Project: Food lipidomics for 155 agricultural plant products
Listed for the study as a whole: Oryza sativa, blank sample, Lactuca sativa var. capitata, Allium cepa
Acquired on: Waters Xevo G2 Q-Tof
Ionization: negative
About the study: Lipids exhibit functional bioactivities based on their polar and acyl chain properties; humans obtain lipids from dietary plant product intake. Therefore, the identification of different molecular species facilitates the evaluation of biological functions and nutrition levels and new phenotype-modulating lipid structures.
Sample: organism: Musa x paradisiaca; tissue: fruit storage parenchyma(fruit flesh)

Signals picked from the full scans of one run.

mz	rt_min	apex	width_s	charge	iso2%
142.8812	12.82	4.2e2	2	-	-
106.0435	12.82	2.0e2	2	-	-
261.8939	12.82	4.0e2	3	-	-
144.8838	12.82	2.9e2	2	-	-
162.8400	12.83	6.0e2	1	-	-
299.8706	12.83	3.0e2	3	-	-
221.8437	12.83	5.4e2	9	-	-
243.8988	12.83	4.4e2	3	-	-
146.0367	12.83	2.3e2	2	-	-
141.8672	12.83	2.1e2	1	-	-
107.0244	12.83	1.9e2	1	-	-
216.8801	12.84	6.6e2	2	-	-
187.8614	12.84	3.7e2	5	-	-
725.9208	12.84	4.2e2	1	-	-
174.9607	12.84	2.8e2	2	-	-
673.4768	12.85	4.8e2	5	-	-
711.4038	12.85	2.9e2	2	-	-
324.7118	12.85	2.9e2	3	-	-
718.3973	12.85	3.9e2	1	-	-
243.9025	12.86	2.6e2	7	-	-
320.7164	12.86	6.1e2	11	-	-
144.8828	12.86	4.9e2	2	-	-
672.4787	12.86	3.1e2	2	-	-
297.8677	12.86	3.0e2	4	-	-
725.4051	12.87	6.1e2	2	-	-
144.8786	12.87	5.6e2	3	-	-
162.8382	12.87	3.8e2	5	-	-
158.9754	12.88	3.1e2	5	-	-
219.8446	12.88	6.8e2	5	-	-
100.9335	12.89	6.2e2	4	-	-
322.7138	12.89	5.6e2	6	-	-
255.8250	12.89	2.1e2	5	-	-
216.8768	12.90	2.0e2	5	-	-
257.8213	12.90	2.4e2	4	-	-
146.9652	12.91	3.8e2	12	-	-
142.8825	12.91	2.1e2	4	-	-
697.4683	12.92	6.3e2	3	-	-
141.8685	12.92	2.3e2	2	-	-
318.7210	12.93	2.4e2	4	-	-
210.9496	12.94	2.1e2	4	-	-
162.8395	12.95	4.3e2	4	-	-
109.0376	12.95	5.7e2	5	-	-
106.0412	12.95	1.9e2	3	-	-
671.4689	12.96	6.7e2	4	-	-
144.8775	12.96	4.0e2	1	-	-
148.0510	12.96	2.1e2	5	-	-
141.8684	12.97	3.8e2	1	-	-
160.8451	12.98	4.4e2	3	-	-
304.9166	12.98	3.4e2	1	-	-
286.7543	12.98	2.0e2	2	-	-
146.9645	12.98	4.5e2	1	-	-
134.0330	12.99	3.7e2	2	-	-
695.4787	12.99	4.1e2	2	-	-
261.8935	12.99	2.7e2	1	-	-
107.0246	13.00	3.1e2	2	-	-
148.0471	13.00	2.4e2	4	-	-
187.8620	13.01	5.4e2	6	-	-
123.0574	13.01	2.2e2	3	-	-
255.8220	13.02	3.4e2	3	-	-
257.8215	13.02	2.0e2	2	-	-
189.8573	13.02	3.6e2	3	-	-
130.9667	13.02	3.4e2	2	-	-
144.8840	13.02	2.3e2	3	-	-
671.4550	13.03	6.3e2	2	-	-
189.0066	13.04	5.3e2	2	-	-
141.8678	13.04	4.1e2	1	-	-
164.8365	13.04	3.4e2	2	-	-
144.8810	13.05	4.7e2	1	-	-
324.7116	13.05	3.4e2	2	-	-
219.8477	13.06	5.7e2	2	-	-
137.0084	13.06	3.4e2	1	-	-
221.8425	13.06	6.3e2	3	-	-
322.7113	13.06	5.6e2	5	-	-
180.9215	13.06	3.3e2	2	-	-
210.9469	13.08	2.4e2	2	-	-
107.0263	13.08	2.4e2	3	-	-
132.8689	13.08	2.9e2	3	-	-
144.8831	13.08	2.9e2	2	-	-
695.4634	13.09	3.9e2	2	-	-
189.8585	13.09	3.2e2	1	-	-
182.9203	13.09	2.1e2	2	-	-
318.9318	13.09	2.2e2	3	-	-
109.0436	13.10	4.1e2	3	-	-
324.7154	13.10	5.3e2	3	-	-
142.8796	13.10	2.2e2	5	-	-
142.8839	13.11	3.9e2	3	-	-
671.4689	13.11	3.2e2	3	-	-
321.9019	13.11	2.2e2	2	-	-
121.0420	13.12	4.8e2	1	-	-
695.4525	13.13	5.6e2	1	-	-
141.8699	13.13	3.0e2	2	-	-
318.7205	13.13	2.3e2	6	-	-
180.9211	13.13	3.7e2	3	-	-
189.8564	13.13	3.3e2	3	-	-
322.7148	13.14	5.7e2	8	-	-
144.8797	13.15	4.0e2	2	-	-
187.8628	13.15	6.2e2	5	-	-
699.4922	13.16	2.3e2	2	-	-
221.8399	13.17	3.7e2	3	-	-
164.8354	13.17	3.0e2	2	-	-
189.8595	13.17	5.9e2	4	-	-
162.8381	13.18	5.4e2	11	-	-
257.8173	13.18	4.2e2	2	-	-
673.4766	13.18	2.2e2	2	-	-
142.8856	13.18	4.3e2	3	-	-
146.9633	13.18	2.2e2	3	-	-
210.9503	13.19	2.8e2	2	-	-
142.8823	13.20	2.5e2	4	-	-
320.7186	13.21	5.0e2	3	-	-
116.0250	13.21	2.2e2	2	-	-
197.8104	13.21	2.8e2	1	-	-
121.0420	13.21	2.5e2	2	-	-
187.8590	13.21	4.4e2	2	-	-
210.9476	13.21	3.7e2	4	-	-
206.9746	13.22	2.0e2	3	-	-
276.7406	13.23	2.3e2	3	-	-
146.9677	13.23	2.1e2	2	-	-
182.8353	13.23	2.2e2	2	-	-
180.9231	13.23	3.7e2	3	-	-
144.8777	13.24	3.2e2	2	-	-
123.0560	13.25	2.0e2	2	-	-
137.0104	13.25	2.0e2	3	-	-
168.8849	13.25	4.0e2	4	-	-
210.9521	13.25	3.5e2	3	-	-
146.9601	13.25	3.3e2	1	-	-
164.8365	13.25	3.2e2	4	-	-
197.8080	13.26	4.2e2	2	-	-
324.7207	13.26	4.4e2	2	-	-
221.8484	13.27	3.9e2	2	-	-
109.0439	13.27	5.6e2	2	-	-
219.8448	13.27	5.4e2	3	-	-
318.7172	13.27	2.7e2	4	-	-
136.8602	13.28	3.0e2	2	-	-
163.9096	13.28	2.0e2	2	-	-
107.0229	13.29	5.2e2	1	-	-
166.9110	13.29	3.0e2	2	-	-
210.9532	13.30	4.5e2	3	-	-
143.8626	13.30	3.8e2	2	-	-
132.8714	13.30	3.2e2	3	-	-
144.8814	13.31	4.6e2	3	-	-
141.8675	13.31	5.3e2	4	-	-
134.0369	13.32	2.4e2	4	-	-
197.8019	13.32	3.9e2	1	-	-
324.7185	13.32	2.7e2	2	-	-
166.9128	13.33	2.1e2	2	-	-
109.0384	13.34	5.2e2	5	-	-
134.8680	13.35	6.3e2	2	-	-
320.7155	13.35	4.4e2	3	-	-
148.0508	13.35	2.5e2	1	-	-
278.7375	13.35	2.5e2	2	-	-
137.0336	13.35	2.5e2	2	-	-
136.0503	13.35	2.2e2	2	-	-
214.8822	13.35	5.0e2	2	-	-
243.9016	13.36	2.7e2	3	-	-
182.8409	13.36	2.0e2	2	-	-
180.9199	13.37	7.2e2	3	-	-
197.8078	13.37	3.3e2	2	-	-
189.8583	13.37	5.6e2	4	-	-
141.8696	13.38	4.0e2	3	-	-
121.0350	13.38	2.4e2	1	-	-
255.8229	13.38	2.3e2	3	-	-
164.8370	13.38	2.3e2	3	-	-
109.0413	13.39	6.5e2	2	-	-
136.8615	13.39	5.2e2	2	-	-
160.8439	13.39	5.0e2	3	-	-
143.8609	13.39	2.9e2	2	-	-
106.0417	13.39	2.9e2	3	-	-
142.8808	13.40	4.0e2	2	-	-
174.9554	13.40	3.4e2	3	-	-
234.7635	13.40	3.1e2	2	-	-
232.7609	13.40	4.5e2	3	-	-
221.8401	13.40	2.8e2	2	-	-
195.8104	13.40	2.2e2	3	-	-
165.9061	13.40	1.9e2	3	-	-
178.9762	13.40	2.7e2	2	-	-
199.8047	13.42	3.0e2	1	-	-
146.9640	13.43	2.4e2	2	-	-
148.0524	13.44	2.1e2	2	-	-
219.8482	13.45	5.0e2	3	-	-
142.8791	13.45	4.6e2	1	-	-
189.8649	13.45	2.3e2	2	-	-
322.7215	13.45	4.0e2	1	-	-
232.7645	13.45	3.2e2	4	-	-
107.0237	13.45	3.1e2	1	-	-
180.9210	13.46	6.9e2	4	-	-
195.8117	13.46	4.9e2	1	-	-
146.9368	13.46	2.0e2	2	-	-
130.0430	13.46	1.9e2	1	-	-
168.8889	13.46	2.7e2	2	-	-
318.7163	13.47	2.3e2	3	-	-
162.8394	13.48	5.7e2	2	-	-
257.8233	13.48	2.2e2	2	-	-
184.9517	13.48	2.2e2	2	-	-
322.7125	13.48	5.9e2	2	-	-
136.0508	13.48	2.1e2	1	-	-
109.0412	13.49	7.4e2	3	-	-
136.8625	13.49	3.2e2	5	-	-
214.8793	13.49	2.1e2	6	-	-
180.9251	13.50	5.0e2	7	-	-
166.9143	13.50	2.1e2	3	-	-
160.8430	13.50	6.6e2	5	-	-
221.8464	13.50	6.1e2	2	-	-
106.0387	13.50	2.8e2	2	-	-
123.0564	13.51	5.0e2	2	-	-
219.8468	13.51	4.8e2	3	-	-
187.8574	13.51	4.6e2	2	-	-
195.8107	13.52	7.0e2	2	-	-
197.8053	13.52	3.5e2	3	-	-
210.9493	13.53	5.2e2	6	-	-
276.7413	13.53	7.3e2	1	-	-
189.8592	13.53	6.1e2	1	-	-
320.7183	13.53	4.6e2	2	-	-
182.9208	13.54	4.5e2	1	-	-
182.8365	13.54	3.9e2	2	-	-
136.8604	13.54	2.8e2	4	-	-
130.0414	13.54	2.4e2	2	-	-
148.0487	13.54	5.2e2	2	-	-
160.8427	13.55	4.0e2	1	-	-
174.9557	13.55	3.3e2	3	-	-
221.8402	13.56	6.0e2	2	-	-
278.7407	13.56	5.5e2	2	-	-
341.0510	13.56	3.4e2	3	-	-
141.8671	13.56	5.3e2	2	-	-
214.8819	13.56	3.9e2	2	-	-
318.7248	13.56	2.8e2	3	-	-
168.8882	13.56	2.6e2	2	-	-
107.0234	13.57	5.7e2	1	-	-
195.8136	13.58	4.4e2	1	-	-
221.8455	13.58	4.2e2	2	-	-
322.7149	13.58	3.3e2	2	-	-
134.0368	13.58	2.0e2	2	-	-
189.8555	13.58	3.6e2	2	-	-
132.8684	13.59	6.2e2	4	-	-
142.8834	13.59	3.4e2	2	-	-
130.0425	13.59	2.3e2	1	-	-
276.7429	13.60	2.5e2	3	-	-
197.8036	13.60	5.3e2	2	-	-
121.0418	13.60	3.0e2	3	-	-
322.7108	13.61	5.5e2	5	-	-
168.8811	13.62	4.2e2	2	-	-
146.9666	13.62	2.0e2	2	-	-
182.8359	13.62	2.2e2	1	-	-
178.9761	13.63	5.5e2	3	-	-
174.9519	13.63	3.1e2	2	-	-
148.0512	13.63	2.3e2	1	-	-
187.8593	13.63	6.4e2	2	-	-
320.7120	13.63	4.9e2	3	-	-
168.8881	13.63	3.5e2	4	-	-
276.7379	13.63	3.1e2	6	-	-
109.0419	13.64	5.0e2	2	-	-
141.8676	13.64	5.0e2	3	-	-
195.8105	13.64	3.7e2	2	-	-
221.8415	13.65	5.0e2	3	-	-
197.8072	13.65	4.9e2	3	-	-
278.7395	13.65	3.5e2	2	-	-
170.8809	13.66	3.2e2	2	-	-
219.8475	13.66	6.6e2	4	-	-
189.8617	13.66	4.0e2	2	-	-
320.7216	13.66	3.0e2	3	-	-
216.8782	13.67	2.2e2	3	-	-
195.8149	13.67	6.9e2	2	-	-
234.7636	13.67	2.6e2	2	-	-
189.8563	13.68	5.0e2	1	-	-
276.7463	13.69	2.6e2	2	-	-
141.8683	13.70	6.1e2	1	-	-
341.0501	13.70	2.8e2	7	-	-
132.8679	13.70	7.2e2	4	-	-
221.8419	13.70	6.9e2	2	-	-
182.9202	13.70	5.7e2	4	-	-
160.8423	13.71	7.0e2	10	-	-
322.7172	13.71	5.2e2	2	-	-
276.7398	13.71	3.1e2	3	-	-
136.8638	13.72	3.8e2	1	-	-
121.0384	13.72	2.1e2	3	-	-
144.8821	13.72	6.0e2	2	-	-
214.8763	13.72	2.7e2	3	-	-
199.8039	13.74	2.8e2	4	-	-
320.7174	13.75	7.2e2	2	-	-
210.9516	13.75	6.7e2	3	-	-
168.8877	13.75	3.3e2	2	-	-
134.0351	13.75	2.9e2	3	-	-
341.0446	13.75	1.9e2	2	-	-
234.7581	13.76	3.7e2	2	-	-
119.0244	13.76	2.6e2	2	-	-
295.0439	13.76	2.4e2	2	-	-
182.9208	13.77	4.7e2	1	-	-
143.8609	13.77	3.6e2	2	-	-
136.8614	13.77	2.4e2	2	-	-
195.8096	13.77	4.0e2	4	-	-
144.8831	13.77	3.2e2	2	-	-
146.9359	13.77	2.4e2	3	-	-
162.8385	13.78	5.5e2	2	-	-
189.8585	13.78	4.8e2	5	-	-
197.8080	13.79	6.1e2	6	-	-
174.9524	13.80	3.0e2	2	-	-
318.7172	13.80	2.0e2	2	-	-
322.7154	13.80	5.3e2	5	-	-
210.9494	13.80	5.3e2	4	-	-
276.7396	13.80	5.1e2	2	-	-
162.8432	13.80	3.9e2	5	-	-
206.9706	13.80	3.1e2	4	-	-
136.8668	13.81	2.9e2	3	-	-
123.0567	13.81	2.2e2	1	-	-
141.8682	13.81	3.2e2	3	-	-
195.9105	13.82	2.4e2	1	-	-
110.0379	13.82	2.1e2	3	-	-
134.0376	13.82	2.0e2	2	-	-
168.8863	13.82	4.4e2	4	-	-
107.0231	13.83	2.9e2	4	-	-
174.9571	13.83	2.7e2	2	-	-
189.8556	13.83	3.4e2	4	-	-
341.0387	13.84	2.7e2	2	-	-
141.8639	13.84	4.3e2	3	-	-
106.0385	13.84	2.3e2	3	-	-
134.0355	13.84	2.2e2	2	-	-
303.9372	13.84	1.9e2	2	-	-
143.8648	13.85	2.1e2	4	-	-
146.9384	13.85	2.8e2	2	-	-
180.8416	13.86	7.1e2	4	-	-
234.7589	13.86	2.5e2	3	-	-
210.9495	13.86	6.3e2	2	-	-
162.8393	13.87	6.2e2	4	-	-
189.8599	13.87	3.0e2	2	-	-
305.9393	13.87	2.1e2	1	-	-
206.9753	13.88	3.9e2	3	-	-
142.8821	13.88	2.5e2	3	-	-
255.8223	13.88	2.5e2	6	-	-
324.7122	13.88	4.8e2	2	-	-
221.8401	13.88	4.3e2	3	-	-
178.9751	13.89	6.2e2	2	-	-
146.9342	13.89	2.0e2	2	-	-
136.0512	13.89	1.9e2	2	-	-
160.8413	13.89	6.8e2	4	-	-
195.8122	13.89	4.5e2	5	-	-
166.9058	13.89	2.9e2	2	-	-
341.0487	13.89	2.5e2	2	-	-
144.8806	13.90	3.5e2	2	-	-
164.8394	13.90	2.1e2	2	-	-
136.8599	13.90	2.6e2	4	-	-
219.8442	13.92	7.0e2	3	-	-
199.8039	13.92	4.2e2	1	-	-
322.7150	13.92	5.6e2	4	-	-
278.7404	13.92	2.6e2	1	-	-
252.9974	13.92	1.9e2	2	-	-
178.9797	13.93	5.2e2	3	-	-
136.0575	13.93	1.9e2	2	-	-
341.0522	13.93	2.7e2	3	-	-
141.8650	13.93	2.3e2	1	-	-
137.0042	13.93	2.2e2	1	-	-
219.9325	13.94	2.1e2	3	-	-
197.8031	13.94	6.8e2	2	-	-
178.9758	13.95	3.8e2	2	-	-
255.8287	13.95	3.5e2	1	-	-
136.8633	13.95	3.6e2	2	-	-
182.9178	13.96	5.1e2	2	-	-
142.8811	13.96	4.2e2	2	-	-
206.9675	13.96	3.3e2	2	-	-
671.4676	13.96	2.0e2	2	-	-
141.8689	13.96	4.9e2	4	-	-
276.7406	13.97	5.4e2	3	-	-
322.7240	13.97	2.8e2	2	-	-
107.0251	13.98	2.0e2	2	-	-
166.9082	13.98	2.9e2	3	-	-
180.9217	13.98	5.1e2	9	-	-
141.8733	13.98	2.0e2	2	-	-
143.8645	13.99	3.3e2	4	-	-
324.7208	13.99	2.5e2	1	-	-
123.0596	13.99	2.1e2	2	-	-
232.7638	14.01	4.3e2	1	-	-
122.0368	14.01	2.4e2	2	-	-
214.8884	14.01	2.0e2	1	-	-
189.8540	14.01	4.7e2	3	-	-
164.8373	14.01	4.4e2	2	-	-
322.7103	14.01	3.0e2	5	-	-
107.0267	14.01	2.2e2	2	-	-
252.9950	14.02	6.2e2	1	-	-
136.0532	14.02	2.2e2	2	-	-
187.8617	14.02	6.6e2	11	-	-
320.7203	14.02	6.2e2	4	-	-
318.7095	14.03	2.7e2	1	-	-
168.8870	14.03	4.6e2	6	-	-
144.8819	14.03	3.9e2	4	-	-
195.9114	14.03	3.2e2	3	-	-
180.9255	14.04	6.3e2	8	-	-
206.9730	14.04	3.6e2	2	-	-
232.7691	14.04	2.4e2	2	-	-
182.9546	14.04	2.2e2	5	-	-
199.8065	14.04	4.9e2	1	-	-
160.8423	14.05	4.5e2	4	-	-
189.8587	14.05	4.1e2	3	-	-
136.8606	14.05	4.4e2	2	-	-
144.0238	14.05	2.1e2	3	-	-
320.7172	14.06	4.1e2	4	-	-
221.8416	14.07	3.0e2	1	-	-
341.9149	14.07	2.4e2	3	-	-
255.8245	14.07	3.3e2	2	-	-
341.0467	14.07	3.2e2	1	-	-
107.0243	14.07	3.1e2	2	-	-
132.8720	14.08	4.8e2	2	-	-
324.7154	14.08	3.8e2	4	-	-
